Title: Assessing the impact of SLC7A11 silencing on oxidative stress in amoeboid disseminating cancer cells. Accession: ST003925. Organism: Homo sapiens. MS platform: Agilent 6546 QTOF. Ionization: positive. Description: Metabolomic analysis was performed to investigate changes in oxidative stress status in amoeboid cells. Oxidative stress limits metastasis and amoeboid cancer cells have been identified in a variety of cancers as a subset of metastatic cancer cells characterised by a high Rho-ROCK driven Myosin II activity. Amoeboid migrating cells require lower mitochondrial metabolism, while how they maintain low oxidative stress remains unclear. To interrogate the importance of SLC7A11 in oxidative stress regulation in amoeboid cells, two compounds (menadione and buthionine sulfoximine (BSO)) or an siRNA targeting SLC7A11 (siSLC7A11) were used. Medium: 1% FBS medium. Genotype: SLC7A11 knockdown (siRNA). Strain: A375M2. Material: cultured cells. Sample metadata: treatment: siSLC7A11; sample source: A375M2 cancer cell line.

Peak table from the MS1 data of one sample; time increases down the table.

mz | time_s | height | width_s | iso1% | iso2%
423.196 | 1069 | 1.2e4 | 5 | 25 | -
540.205 | 1069 | 5.9e3 | 8 | - | -
945.649 | 1069 | 5.8e3 | 23 | - | -
556.383 | 1069 | 4.9e3 | 33 | - | -
539.207 | 1070 | 1.9e4 | 6 | 26 | -
342.370 | 1070 | 1.5e4 | 6 | 30 | -
310.233 | 1070 | 1.3e4 | 6 | 28 | -
595.281 | 1070 | 5.8e3 | 25 | - | -
288.251 | 1070 | 4.9e3 | 5 | - | -
700.509 | 1071 | 6.5e3 | 6 | 43 | -
331.129 | 1071 | 5.7e3 | 9 | - | -
341.350 | 1071 | 4.7e3 | 15 | - | -
496.387 | 1071 | 4.5e3 | 8 | - | -
417.280 | 1072 | 8.2e3 | 7 | - | -
393.206 | 1072 | 5.8e3 | 83 | - | -
430.385 | 1072 | 4.6e3 | 26 | 35 | -
407.165 | 1073 | 1.7e4 | 6 | 27 | -
264.897 | 1073 | 9.6e3 | 135 | - | -
682.352 | 1073 | 7.3e3 | 5 | - | -
285.202 | 1074 | 1.0e4 | 8 | - | -
373.254 | 1074 | 8.4e3 | 6 | - | -
507.216 | 1074 | 5.9e3 | 14 | - | -
317.104 | 1074 | 4.9e3 | 74 | - | -
944.687 | 1074 | 4.7e3 | 15 | - | -
329.228 | 1075 | 1.1e4 | 6 | - | -
119.085 | 1075 | 7.7e3 | 5 | - | -
371.274 | 1075 | 5.2e3 | 15 | - | -
583.268 | 1077 | 8.7e3 | 6 | 39 | -
804.598 | 1077 | 6.7e3 | 8 | 34 | -
786.596 | 1077 | 4.7e3 | 41 | - | -
609.334 | 1078 | 5.6e3 | 6 | - | -
337.233 | 1080 | 7.4e3 | 11 | - | -
493.164 | 1080 | 6.9e3 | 6 | - | -
369.258 | 1080 | 5.7e3 | 8 | - | -
555.367 | 1081 | 1.9e4 | 76 | - | -
457.150 | 1081 | 8.4e3 | 6 | - | -
435.355 | 1081 | 6.3e3 | 5 | - | -
352.124 | 1081 | 4.9e3 | 4 | - | -
963.498 | 1082 | 2.4e4 | 6 | 57 | 20
493.244 | 1082 | 1.4e4 | 5 | 42 | -
